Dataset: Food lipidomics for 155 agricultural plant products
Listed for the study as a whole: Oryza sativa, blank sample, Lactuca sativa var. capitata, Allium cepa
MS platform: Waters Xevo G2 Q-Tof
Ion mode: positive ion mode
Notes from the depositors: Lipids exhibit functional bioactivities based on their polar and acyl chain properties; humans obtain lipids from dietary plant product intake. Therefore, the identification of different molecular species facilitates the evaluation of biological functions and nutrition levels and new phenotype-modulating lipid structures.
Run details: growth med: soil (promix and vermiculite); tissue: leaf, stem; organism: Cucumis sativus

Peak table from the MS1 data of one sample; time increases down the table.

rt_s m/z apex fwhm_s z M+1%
251 1486.077 1.8e3 13 - -
253 716.518 3.7e5 9 1 44
253 960.657 8.9e4 7 1 58
253 577.516 6.5e4 9 1 41
253 749.529 3.9e4 9 - -
253 1474.081 2.9e4 9 - -
253 1465.045 1.7e4 9 1 88
253 1507.086 1.4e4 11 1 77
253 1495.075 1.4e4 7 - -
253 758.648 7.9e3 9 - -
253 1468.047 2.7e3 13 - -
255 796.588 2.6e5 9 1 53
255 617.511 3.0e4 7 1 40
255 952.585 1.4e4 15 1 32
255 799.599 8.2e3 9 1 20
255 919.555 5.6e3 11 - -
255 1575.146 4.6e3 9 - -
255 1447.070 4.4e3 6 1 87
255 1501.086 4.2e3 17 1 97
255 413.796 2.0e3 13 - -
257 706.535 1.3e4 8 1 38
257 746.567 1.1e4 6 1 48
257 923.503 3.0e3 15 1 68
257 689.506 2.3e3 8 - -
257 1500.060 2.0e3 9 - -
257 877.658 1.9e3 10 - -
259 630.505 1.4e5 6 1 42
259 579.531 7.7e4 6 1 41
259 768.569 7.2e4 6 1 46
259 751.543 3.9e4 8 1 43
259 822.603 2.6e4 8 1 54
259 1535.116 7.9e3 8 - -
259 614.484 5.0e3 6 - -
259 923.518 2.2e3 27 1 93
262 784.579 7.2e5 11 1 48
262 742.533 1.0e5 9 1 43
262 430.377 9.0e4 7 - -
262 429.370 3.4e4 9 - -
262 551.423 5.4e3 13 1 41
262 1542.140 4.6e3 9 1 51
262 843.637 2.8e3 9 - -
264 772.585 4.9e4 9 1 46
264 810.596 3.2e4 11 1 48
264 734.564 1.6e4 9 1 46
264 925.527 4.8e3 11 - -
266 962.679 5.5e3 7 - -
268 718.536 1.4e4 14 1 42
268 887.491 1.2e4 6 1 75
270 907.518 6.1e5 8 1 70
270 906.512 1.6e4 8 - -
270 568.426 4.2e3 14 - -
270 921.497 1.9e3 12 - -
272 570.436 2.7e3 12 - -
272 905.510 2.0e3 6 - -
272 965.594 1.9e3 16 - -
274 632.522 7.1e4 6 1 45
274 798.605 6.4e4 8 1 51
274 761.585 6.1e4 16 1 25
274 896.670 8.6e3 6 1 53
274 619.529 7.4e3 8 - -
274 803.555 2.5e3 12 - -
276 615.496 7.0e3 8 - -
276 708.550 2.6e3 12 1 31
276 967.544 2.5e3 14 1 66
278 786.596 2.2e5 11 1 50
278 744.550 2.3e4 8 - -
278 824.622 6.4e3 9 1 62
278 989.696 5.0e3 6 1 46
278 844.647 2.3e3 9 - -
278 746.557 2.2e3 14 - -
280 945.576 1.9e3 7 - -
282 537.534 1.3e4 5 - -
282 890.509 8.4e3 7 1 48
282 774.604 7.1e3 13 1 51
285 907.518 1.3e5 7 1 74
285 776.614 8.9e3 9 - -
285 569.431 8.2e3 17 1 28
285 568.425 7.0e3 8 - -
285 905.576 4.5e3 7 - -
289 608.522 3.0e5 8 1 41
289 591.495 3.5e4 8 1 43
289 771.571 1.3e4 8 1 26
289 650.568 1.1e4 7 - -
289 335.256 8.4e3 7 - -
289 613.479 7.0e3 7 1 33
289 800.619 5.8e3 16 1 61
289 503.406 1.8e3 10 - -
291 812.614 5.9e4 12 1 48
291 816.651 4.0e4 7 1 53
291 510.486 1.9e4 7 - -
291 838.640 2.4e3 12 - -
291 815.623 2.0e3 10 - -
293 634.539 3.8e4 9 1 42
293 573.486 1.2e4 11 1 41
293 762.597 3.3e3 12 1 44
293 676.583 2.9e3 7 - -
295 842.590 1.0e4 20 1 53
297 891.527 8.8e4 12 1 69
297 451.357 1.1e4 12 - -
297 800.654 4.6e3 5 - -
297 903.559 3.5e3 12 1 43
297 610.180 1.9e3 14 - -
299 788.615 3.1e4 13 1 43
299 798.644 1.2e4 6 1 46
299 890.519 1.0e4 12 - -
301 429.372 7.7e3 20 - -
301 826.635 5.2e3 10 1 49
301 622.546 2.4e3 14 - -
301 463.416 2.3e3 6 - -
303 830.670 1.7e4 6 1 60
304 663.453 5.0e4 6 1 48
304 680.480 1.4e4 7 1 41
304 772.584 1.0e4 6 - -
304 721.508 8.2e3 7 - -
304 337.273 3.4e3 6 - -
304 651.570 2.1e3 8 - -
304 748.655 2.0e3 7 - -
307 610.539 7.0e4 6 1 40
307 909.534 9.9e3 9 1 63
307 313.274 5.6e3 6 - -
307 551.424 4.5e3 14 - -
307 708.506 2.9e3 5 - -
307 638.565 2.7e3 8 - -
307 653.590 2.2e3 6 - -
308 925.528 4.5e3 8 1 67
309 814.631 1.3e4 10 1 42
309 575.503 7.7e3 8 1 33
309 844.605 3.2e3 12 1 40
309 681.612 3.2e3 8 - -
309 856.609 2.8e3 11 - -
311 885.553 8.3e4 6 1 60
311 850.655 2.7e4 5 1 56
311 636.555 1.1e4 6 1 37
311 759.576 1.8e3 9 - -
313 1548.147 9.9e3 4 - -
313 974.724 3.0e3 10 - -
313 1464.994 1.9e3 5 - -
315 893.542 1.1e6 11 1 70
315 894.633 9.7e3 7 - -
315 894.891 4.6e3 7 1 75
315 893.872 2.9e3 7 - -
315 1341.812 2.4e3 7 - -
317 892.535 1.1e5 9 - -
317 570.441 1.3e4 9 1 42
317 895.424 6.1e3 11 1 43
317 891.528 5.1e3 8 - -
317 894.699 2.4e3 9 - -
319 844.685 4.9e4 8 1 52
319 798.603 2.4e4 9 1 50
319 636.557 6.7e3 9 1 39
319 907.525 5.7e3 10 1 91
319 937.533 5.6e3 9 1 51
319 682.634 4.2e3 9 - -
322 852.671 5.9e4 7 1 61
322 552.432 4.9e4 19 1 52
322 885.552 1.3e4 8 - -
322 786.605 3.3e3 12 1 39
324 870.623 7.6e3 15 - -
324 954.567 3.5e3 9 1 74
324 580.545 2.8e3 12 - -
324 842.594 2.6e3 17 - -
326 612.556 1.0e4 8 - -
326 756.551 5.4e3 39 1 48
326 784.584 2.4e3 37 1 49
326 778.540 2.3e3 17 1 64
326 788.616 2.1e3 19 - -
328 826.677 4.8e4 8 1 51
328 535.429 3.7e4 13 1 46
328 784.660 1.3e4 8 - -
328 554.440 4.9e3 19 1 19
328 758.565 3.4e3 39 - -
328 993.762 2.0e3 9 - -
330 749.622 2.0e4 6 - -
330 813.617 1.4e4 11 1 82
330 546.511 3.1e3 9 - -
330 597.440 2.0e3 17 - -
330 760.579 1.8e3 13 - -
332 852.670 6.8e4 9 1 57
332 812.616 2.9e4 13 1 59
332 802.621 5.8e3 11 - -
334 893.538 2.7e5 10 1 70
334 800.615 3.7e4 9 - -
334 638.571 9.4e3 9 1 51
334 951.587 3.0e3 12 1 76
337 892.531 2.1e4 8 - -
337 550.411 2.2e3 12 - -
339 640.623 8.0e3 10 - -
339 563.500 5.7e3 8 - -
339 551.423 4.8e3 22 - -
340 854.680 8.9e4 8 1 56
340 1575.160 9.7e3 6 1 108
340 1072.764 5.7e3 6 - -
342 682.631 3.0e5 7 1 47
342 652.622 7.9e3 7 1 38
342 1044.767 7.8e3 7 1 61
342 841.683 4.0e3 11 - -
342 1002.759 2.4e3 11 - -
342 757.547 2.1e3 9 - -
344 740.684 5.1e3 7 - -
344 780.554 1.9e3 25 - -
346 826.627 1.1e5 8 1 53
346 872.714 5.4e4 8 1 47
346 710.659 4.4e3 7 1 40
346 829.640 4.2e3 6 - -
346 978.743 2.0e3 7 1 34
348 814.627 1.1e4 8 1 46
348 842.667 7.7e3 10 1 52
348 816.647 3.4e3 12 1 40
348 1000.754 3.1e3 6 - -
348 778.534 2.0e3 39 1 66
349 869.555 1.5e4 8 1 64
349 887.565 5.7e3 10 1 62
349 614.571 3.4e3 6 - -
352 684.647 5.3e4 7 1 50
352 830.684 3.1e4 7 1 58
352 1052.772 1.1e4 10 1 82
352 654.639 4.9e3 7 - -
352 802.632 2.4e3 8 - -
354 517.296 8.0e3 6 - -
354 758.219 5.4e3 6 - -
354 520.303 2.4e3 6 - -
356 666.637 6.9e4 8 1 45
356 868.677 9.4e3 15 1 49
356 724.688 3.8e3 8 - -
358 856.699 3.2e4 10 1 57
358 697.650 2.3e4 8 1 25
358 798.637 1.2e4 8 1 55
358 1046.782 5.3e3 8 1 66
362 840.648 1.5e4 9 1 52
362 886.733 9.3e3 7 1 63
362 818.680 8.4e3 11 - -
362 824.680 3.9e3 7 - -
364 830.678 6.3e4 7 1 48
364 828.645 6.1e4 7 1 53
364 747.605 1.2e4 15 1 52
364 401.289 4.1e3 7 1 29
365 784.654 4.2e3 11 1 41
365 872.383 2.1e3 15 3 124
365 844.681 1.9e3 9 - -
367 871.570 1.5e6 9 1 58
367 668.652 2.3e4 7 1 48
367 648.607 2.0e4 7 1 45
367 1458.944 5.1e3 15 1 82
367 698.665 4.9e3 9 - -
367 873.893 2.2e3 8 - -
369 857.695 4.0e3 13 - -
369 871.726 4.0e3 15 1 66
369 844.694 3.1e3 15 1 53
369 593.276 2.5e3 12 1 20
371 710.663 1.0e5 7 1 53
371 832.699 4.8e4 8 1 56
371 1022.786 2.0e4 7 - -
371 681.657 3.7e3 7 - -
373 569.432 1.7e4 10 1 39
373 782.642 1.3e4 8 1 75
373 568.426 5.8e3 13 - -
373 165.127 3.0e3 10 - -
373 688.490 2.3e3 48 - -
376 854.662 2.1e4 9 1 50
376 870.697 4.2e3 24 - -
376 1048.800 2.6e3 8 - -
377 858.716 1.0e4 9 1 63
379 842.662 9.2e3 12 1 48
379 642.601 6.6e3 6 - -
380 1030.796 5.7e3 7 - -
382 1460.962 6.9e3 11 1 84
382 830.663 3.3e3 8 1 56
383 712.680 1.3e4 6 1 51
383 682.667 3.8e3 5 1 46
383 607.563 2.2e3 8 - -
385 648.608 5.7e3 6 1 45
385 832.240 4.6e3 9 1 73
385 798.643 2.1e3 8 1 53
386 782.638 3.7e3 8 - -
386 1024.802 3.3e3 7 1 64
386 700.599 1.8e3 6 - -
387 724.681 1.3e4 6 1 48
387 694.669 1.1e4 6 1 49
388 553.438 6.4e4 17 1 40
388 535.430 2.2e3 10 1 50
389 552.430 2.1e4 14 - -
391 858.710 5.3e3 6 1 50
391 868.679 5.2e3 9 1 54
393 856.677 8.8e3 6 1 55
394 814.661 2.1e3 4 - -
396 1050.816 2.1e3 6 1 59
396 1462.969 4.0e3 11 1 82
396 756.560 2.3e3 5 - -
397 696.681 5.1e3 5 1 51
397 726.701 2.7e3 3 1 15
398 782.643 3.7e3 10 1 50
398 726.692 2.0e3 5 - -
399 860.733 5.4e3 5 1 53
400 738.694 4.7e3 5 1 53
400 893.543 2.3e3 33 1 77
401 708.684 2.3e3 4 1 49
403 1462.989 2.7e3 5 1 82
405 882.693 5.3e3 7 1 55
405 850.617 4.3e3 6 1 71
405 871.694 2.0e3 9 - -
406 720.649 4.6e3 6 - -
407 670.634 3.8e3 6 1 55
407 870.701 3.1e3 5 - -
409 744.701 2.5e3 6 - -
409 749.621 2.1e3 6 1 70
410 716.668 1.3e5 5 1 58
410 805.539 1.1e4 6 1 53
410 698.656 8.1e3 4 1 64
410 730.686 2.0e3 4 - -
411 681.634 7.9e3 5 1 54
411 758.715 4.5e3 7 1 56
413 906.261 3.7e3 6 - -
413 907.262 3.6e3 5 1 91
414 1464.991 2.0e3 14 1 117
415 972.529 3.0e3 6 1 68
416 864.632 1.1e5 5 1 64
416 922.688 7.8e3 4 1 62
416 970.532 2.6e3 5 1 68
416 486.765 2.5e3 5 1 38
416 485.764 2.4e3 5 2 62
420 519.511 6.8e3 5 1 42
421 884.713 4.1e3 7 - -
422 714.653 3.6e3 6 1 57
422 885.714 2.6e3 5 - -
422 580.459 1.8e3 5 - -
423 654.654 1.6e4 5 1 51
423 619.617 3.8e3 5 1 57
423 636.645 2.6e3 5 - -
423 637.641 2.1e3 4 1 17
423 722.660 1.9e3 4 - -
423 855.518 3.1e3 6 1 52
423 749.618 2.2e3 12 - -
424 766.651 1.2e4 5 1 58
424 857.523 5.2e3 11 1 40
424 748.613 2.7e3 5 - -
424 749.629 1.8e3 13 - -
426 595.484 2.6e3 11 - -
428 812.655 1.0e5 6 1 59
428 854.692 1.8e4 6 1 43
428 853.681 1.5e4 6 - -
428 698.587 1.4e4 8 - -
428 796.632 8.3e3 6 - -
428 197.080 7.0e3 6 - -
428 840.687 5.4e3 5 - -
428 903.536 5.3e3 8 1 48
428 902.533 3.2e3 13 - -
428 826.671 2.5e3 4 1 48
428 928.740 1.8e3 10 - -
429 768.664 2.5e4 7 1 54
429 751.639 4.2e3 9 - -
431 859.534 4.9e3 10 1 21
431 750.628 4.3e3 7 - -
431 901.541 2.1e3 11 - -
433 890.723 1.6e5 6 1 63
433 932.763 1.8e4 6 1 48
433 931.750 1.1e4 6 - -
433 895.680 4.2e3 6 1 48
433 1006.807 3.5e3 6 1 85
433 904.739 2.5e3 6 1 84
434 698.663 4.1e3 6 1 46
437 535.428 1.8e4 8 - -
437 594.477 1.1e4 8 1 46
438 862.616 3.2e3 4 - -
439 980.277 4.3e3 4 1 94
439 840.706 2.6e3 4 1 47
441 872.576 3.0e3 20 - -
442 866.723 4.6e3 7 1 54
446 914.778 2.4e3 3 1 47
448 892.736 1.1e5 7 1 64
448 933.763 1.1e4 5 1 91
448 920.767 3.8e3 5 - -
448 897.690 1.8e3 7 - -
449 784.731 4.6e4 6 1 64
449 875.607 3.0e3 7 - -
449 873.601 2.5e3 8 - -
449 749.695 1.9e3 6 1 62
451 854.723 3.9e3 6 - -
451 547.543 2.8e3 5 1 45
451 804.612 1.8e3 7 - -
453 704.633 1.0e4 5 1 50
455 782.643 3.9e3 6 1 55
455 918.757 3.3e3 5 - -
455 688.491 2.7e3 26 - -
455 842.723 2.1e3 6 - -
457 1181.783 2.5e3 8 1 76
457 1008.831 2.1e3 9 - -
457 756.556 1.8e3 14 - -
458 537.442 1.2e5 12 1 38
458 536.435 1.1e5 17 - -
458 203.180 2.4e3 17 1 11
458 444.374 2.1e3 14 - -
458 1179.790 2.0e3 9 1 96
458 535.429 2.2e4 9 - -
458 581.434 1.9e4 8 1 42
458 553.440 1.1e4 8 1 43
458 595.475 3.1e3 6 - -
458 177.163 1.9e3 11 1 21
459 726.695 7.7e3 6 1 37
461 722.716 2.4e4 7 1 59
461 654.617 3.3e3 8 - -
